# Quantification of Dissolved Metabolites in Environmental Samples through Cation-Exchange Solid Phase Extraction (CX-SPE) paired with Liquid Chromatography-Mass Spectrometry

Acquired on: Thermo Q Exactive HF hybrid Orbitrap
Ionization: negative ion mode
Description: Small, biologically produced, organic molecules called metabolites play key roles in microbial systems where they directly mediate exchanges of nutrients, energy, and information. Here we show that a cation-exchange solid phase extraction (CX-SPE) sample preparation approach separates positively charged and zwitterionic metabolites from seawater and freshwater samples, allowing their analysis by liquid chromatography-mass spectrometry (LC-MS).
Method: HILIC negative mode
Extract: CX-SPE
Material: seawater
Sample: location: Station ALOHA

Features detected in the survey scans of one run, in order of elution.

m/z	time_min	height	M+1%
138.977	13.97	1.3e5	-
183.491	13.97	7.3e4	-
222.968	13.97	6.4e4	-
197.999	13.97	5.3e4	-
108.019	13.99	2.1e5	-
140.046	13.99	7.1e4	-
120.019	14.00	7.5e4	-
135.030	14.00	6.9e4	-
160.062	14.00	6.4e4	-
181.014	14.02	6.2e4	-
151.062	14.02	4.8e4	-
78.958	14.05	4.8e4	-
66.009	14.07	3.2e5	-
94.004	14.07	1.1e5	-
76.003	14.07	9.6e4	-
76.987	14.07	9.1e4	-
104.024	14.07	8.0e4	-
158.047	14.07	7.9e4	-
98.035	14.07	7.1e4	-
117.020	14.07	6.7e4	-
137.046	14.07	6.7e4	-
84.990	14.07	6.5e4	-
79.029	14.07	6.4e4	-
126.030	14.07	5.4e4	-
176.046	14.07	5.2e4	-
122.071	14.07	4.9e4	-
224.906	14.10	7.1e4	-
189.981	14.10	5.9e4	-
61.115	14.12	1.3e5	-
180.996	14.12	5.6e4	-
400.868	14.15	1.4e5	-
152.986	14.15	4.6e4	-
122.035	14.17	2.9e5	-
114.935	14.17	9.5e4	-
264.899	14.17	5.4e4	-
121.044	14.17	5.4e4	-
172.051	14.17	4.5e4	-
180.981	14.19	9.7e4	-
223.995	14.20	6.4e4	-
139.006	14.22	1.0e5	-
118.941	14.27	1.8e5	-
100.490	14.27	8.9e4	-
122.035	14.28	2.8e5	-
196.063	14.32	6.3e4	-
212.130	14.32	5.9e4	-
368.926	14.33	1.4e5	-
434.898	14.33	9.2e4	-
230.105	14.33	5.9e4	-
149.008	14.35	3.3e5	-
61.017	14.35	1.2e5	-
148.062	14.35	4.7e4	-
61.996	14.36	3.6e5	-
100.986	14.36	3.1e5	-
227.162	14.36	6.2e4	-
262.961	14.38	3.4e5	9
168.981	14.38	2.3e5	-
95.013	14.38	2.3e5	-
212.019	14.38	6.3e4	-
124.001	14.38	5.2e4	-
302.372	14.38	5.0e4	-
336.328	14.38	4.5e4	-
328.933	14.40	2.2e5	-
452.930	14.40	2.1e5	-
61.115	14.40	1.5e5	-
63.961	14.40	6.8e4	-
237.089	14.40	5.5e4	-
238.942	14.40	5.2e4	-
115.029	14.40	5.2e4	-
79.956	14.41	3.7e5	-
118.998	14.41	2.8e5	-
157.984	14.41	1.4e5	-
468.927	14.41	1.3e5	-
446.945	14.41	1.2e5	-
461.034	14.41	8.9e4	-
508.919	14.41	5.2e4	-
139.937	14.41	4.5e4	-
156.988	14.41	4.4e4	-
233.155	14.41	4.4e4	-
171.983	14.43	3.8e5	9
124.051	14.43	2.3e5	-
158.975	14.43	1.4e5	-
89.013	14.43	1.2e5	-
212.132	14.43	7.2e4	-
229.084	14.43	6.7e4	-
204.089	14.43	6.7e4	-
151.051	14.43	5.9e4	-
159.030	14.43	5.7e4	-
412.075	14.43	5.3e4	-
95.060	14.43	4.9e4	-
176.082	14.43	4.8e4	-
199.062	14.43	4.6e4	-
156.991	14.46	2.2e5	-
156.996	14.46	1.3e5	-
258.922	14.46	4.9e4	-
203.985	14.48	1.3e5	-
285.964	14.48	9.4e4	-
61.027	14.48	9.0e4	-
157.011	14.48	5.1e4	-
312.964	14.51	1.8e5	-
138.019	14.51	1.4e5	-
